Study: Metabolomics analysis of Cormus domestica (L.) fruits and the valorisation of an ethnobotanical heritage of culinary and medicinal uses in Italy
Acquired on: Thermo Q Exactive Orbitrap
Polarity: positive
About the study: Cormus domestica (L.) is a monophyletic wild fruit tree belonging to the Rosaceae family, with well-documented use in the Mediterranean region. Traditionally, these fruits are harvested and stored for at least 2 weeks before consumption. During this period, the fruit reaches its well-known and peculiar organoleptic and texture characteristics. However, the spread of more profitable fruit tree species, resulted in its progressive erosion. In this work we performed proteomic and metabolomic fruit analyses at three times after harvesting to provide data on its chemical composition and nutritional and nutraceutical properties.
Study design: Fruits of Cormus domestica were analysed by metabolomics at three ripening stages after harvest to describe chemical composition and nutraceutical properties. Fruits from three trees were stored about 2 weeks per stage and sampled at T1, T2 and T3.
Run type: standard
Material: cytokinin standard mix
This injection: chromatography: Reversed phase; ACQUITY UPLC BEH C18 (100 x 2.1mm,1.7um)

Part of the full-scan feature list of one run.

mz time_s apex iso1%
183.081 487 5.1e5 -
127.075 487 3.2e5 -
285.168 487 2.8e5 -
325.162 488 5.6e5 -
149.023 488 4.4e5 -
324.142 488 3.1e5 -
269.175 489 1.3e6 17
317.136 489 2.9e5 -
291.157 489 2.2e6 16
251.164 489 7.9e5 -
139.963 489 2.8e5 -
341.193 489 2.9e5 -
195.138 490 4.7e5 -
235.130 490 7.0e5 -
227.164 490 2.9e5 -
162.991 491 1.4e6 -
319.151 491 1.3e6 19
167.143 491 3.6e5 -
330.167 491 1.9e6 21
308.185 491 1.8e6 18
297.169 491 1.2e6 16
346.141 491 3.4e5 -
397.183 491 3.2e5 -
254.183 492 3.1e5 -
249.206 493 1.7e6 -
247.012 493 2.9e5 -
253.141 493 9.7e5 -
182.985 493 5.9e5 -
193.120 493 6.6e5 -
327.008 494 1.3e6 -
329.005 494 1.2e6 -
115.039 494 4.6e5 -
331.002 494 4.6e5 -
348.990 494 1.9e6 9
352.984 494 6.3e5 -
167.049 495 3.0e5 -
171.138 495 1.2e6 -
149.023 495 6.9e5 -
127.075 495 3.4e5 -
140.996 495 3.0e5 -
233.175 495 8.5e5 -
213.185 495 4.5e5 -
423.199 496 6.0e5 -
223.063 496 3.1e5 -
277.143 496 8.7e5 -
127.112 496 5.7e5 -
237.146 496 2.3e6 16
263.056 497 6.4e5 -
309.167 497 4.0e5 -
215.164 497 6.7e5 -
293.136 497 3.2e5 -
172.169 497 2.6e6 11
145.049 497 2.3e6 -
291.157 497 1.1e6 -
194.151 497 9.6e5 -
181.050 498 3.0e5 -
149.023 498 8.8e5 -
143.035 499 4.2e5 -
163.039 499 1.5e6 -
249.182 499 2.3e6 -
235.169 499 9.6e5 -
211.130 499 3.0e5 -
253.180 500 2.4e6 17
227.200 500 1.1e6 18
270.206 500 4.1e5 -
149.018 500 3.1e5 -
263.125 500 1.5e6 15
207.135 500 5.9e5 -
315.120 500 5.5e5 -
209.154 500 5.0e5 -
149.007 500 2.8e5 -
181.122 501 6.5e5 -
305.149 501 4.0e5 -
292.044 502 3.2e5 -
299.183 502 2.6e6 15
250.118 502 8.3e5 -
115.039 502 4.6e5 -
293.151 502 4.5e5 -
271.169 502 3.0e5 -
171.989 503 3.5e5 -
127.075 503 3.1e5 -
149.018 503 2.9e5 -
160.005 504 1.2e6 -
187.133 504 1.4e6 -
244.227 504 1.3e6 14
191.179 504 7.7e5 -
265.156 504 6.3e5 -
186.149 504 3.9e5 -
280.263 504 2.8e5 -
137.132 504 5.1e5 -
271.130 504 3.1e5 -
201.148 505 1.4e6 -
272.258 505 6.7e5 -
137.096 505 6.2e5 -
317.136 505 5.0e5 -
151.148 505 4.2e5 -
119.085 505 3.0e5 -
184.090 506 4.0e5 -
115.039 506 4.8e5 -
170.096 507 7.9e5 -
